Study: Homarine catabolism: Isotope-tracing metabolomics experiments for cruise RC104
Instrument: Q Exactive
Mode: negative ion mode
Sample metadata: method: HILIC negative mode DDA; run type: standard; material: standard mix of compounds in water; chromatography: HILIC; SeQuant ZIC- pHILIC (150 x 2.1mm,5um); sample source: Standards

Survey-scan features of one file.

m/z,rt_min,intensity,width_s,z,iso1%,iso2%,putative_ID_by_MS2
61.987,2.19,1.0e6,11,-,-,-,
514.284,2.24,4.3e6,17,1,27,4,
536.266,2.26,1.1e5,21,1,28,-,
61.017,2.26,9.9e4,6,-,-,-,
61.987,2.28,1.1e6,9,-,-,-,
115.075,2.29,1.2e6,8,1,6,-,
61.001,2.29,1.5e5,12,-,-,-,
141.000,2.29,7.7e4,55,-,-,-,
61.017,2.34,1.1e5,17,-,-,-,
196.028,2.37,2.6e5,5,-,-,-,
61.001,2.38,1.2e5,8,-,-,-,
237.124,2.41,3.0e5,18,-,-,-,
61.987,2.43,2.9e6,9,-,-,-,
101.060,2.43,1.7e5,10,-,-,-,
105.045,2.45,1.8e5,40,-,-,-,
120.056,2.45,1.6e5,12,-,-,-,
130.040,2.45,1.3e5,38,-,-,-,
124.050,2.45,1.0e5,38,-,-,-,
148.051,2.45,9.9e4,11,-,-,-,
111.055,2.45,7.9e4,19,-,-,-,
90.970,2.48,1.0e5,37,-,-,-,
214.080,2.51,1.3e5,16,-,-,-,
162.959,2.54,7.9e4,40,-,-,-,
136.051,2.56,1.2e5,39,-,-,-,
131.035,2.56,1.2e5,7,-,-,-,
61.017,2.56,8.4e4,13,-,-,-,
61.987,2.58,1.3e6,6,-,-,-,
188.939,2.58,7.3e4,44,-,-,-,
61.995,2.65,1.4e6,6,-,-,-,
61.017,2.70,7.3e4,5,-,-,-,
61.987,2.72,1.3e6,7,-,-,-,
141.000,2.74,7.7e4,36,-,-,-,
106.040,2.79,2.9e6,39,1,5,1,
107.035,2.79,7.1e5,27,1,4,-,
83.024,2.79,6.8e5,39,-,-,-,
109.039,2.79,5.7e5,38,-,-,-,
132.056,2.79,4.2e5,28,-,-,-,
91.029,2.79,3.9e5,38,1,5,-,
145.051,2.79,2.7e5,19,-,-,-,
82.040,2.79,2.4e5,32,-,-,-,
82.029,2.79,2.2e5,31,-,-,-,
92.024,2.79,1.9e5,38,-,-,-,
133.051,2.79,1.5e5,12,1,7,-,
65.013,2.79,1.4e5,32,-,-,-,
121.051,2.79,1.3e5,24,-,-,-,
134.035,2.79,1.2e5,40,-,-,-,
111.055,2.79,1.2e5,19,-,-,-,
150.066,2.79,1.2e5,24,-,-,-,
148.051,2.79,1.1e5,23,-,-,-,
163.062,2.79,1.1e5,19,-,-,-,
110.035,2.79,1.0e5,19,-,-,-,
157.051,2.79,1.0e5,24,-,-,-,
68.013,2.79,1.0e5,34,-,-,-,
171.067,2.79,9.8e4,12,-,-,-,C9H7N4-
122.035,2.79,9.5e4,39,-,-,-,
118.040,2.79,9.2e4,31,-,-,-,
159.067,2.79,8.6e4,27,-,-,-,C8H7N4-
186.078,2.79,8.3e4,18,-,-,-,
95.024,2.79,8.0e4,39,-,-,-,
147.067,2.79,7.9e4,34,-,-,-,
96.055,2.79,7.8e4,31,-,-,-,
214.081,2.81,1.4e5,18,-,-,-,
121.040,2.90,8.9e4,33,-,-,-,
61.017,2.94,8.3e4,8,-,-,-,
163.062,3.12,8.5e4,30,-,-,-,
125.034,3.16,1.0e6,31,1,5,-,
61.017,3.16,8.6e4,19,-,-,-,
61.987,3.18,1.6e6,30,-,-,-,
61.001,3.18,1.5e5,12,-,-,-,
207.989,3.21,8.3e4,32,-,-,-,
118.040,3.27,8.8e4,8,-,-,-,
269.013,3.27,7.3e4,21,-,-,-,
123.011,3.29,5.5e6,26,1,3,4,
62.996,3.31,1.8e6,152,-,-,-,
79.956,3.31,1.0e5,23,-,-,-,
214.081,3.33,1.4e5,23,-,-,-,
61.000,3.35,1.3e5,9,-,-,-,
171.067,3.35,1.1e5,23,-,-,-,
159.067,3.35,8.7e4,12,-,-,-,C8H7N4-
186.078,3.35,8.0e4,24,-,-,-,
61.995,3.44,1.9e6,5,-,-,-,
94.979,3.44,1.7e6,84,-,-,-,
211.058,3.44,1.6e5,28,-,-,-,
148.062,3.46,3.7e6,28,1,6,-,
61.001,3.49,1.6e5,9,-,-,-,
159.067,3.49,8.7e4,17,-,-,-,C8H7N4-
133.038,3.49,7.9e4,27,-,-,-,
61.017,3.57,7.9e4,16,-,-,-,
214.081,3.59,1.5e5,20,-,-,-,
61.995,3.63,1.7e6,5,-,-,-,
141.000,3.68,8.9e4,32,-,-,-,
61.995,3.72,2.2e6,28,-,-,-,
62.996,3.72,1.9e6,16,-,-,-,
61.987,3.72,1.7e6,11,-,-,-,
214.081,3.72,1.5e5,17,-,-,-,
61.017,3.72,8.9e4,32,-,-,-,
140.967,3.74,3.5e6,20,1,2,8,
61.001,3.74,1.5e5,10,-,-,-,
83.024,3.76,6.4e5,14,-,-,-,
80.964,3.76,2.2e5,26,-,-,-,
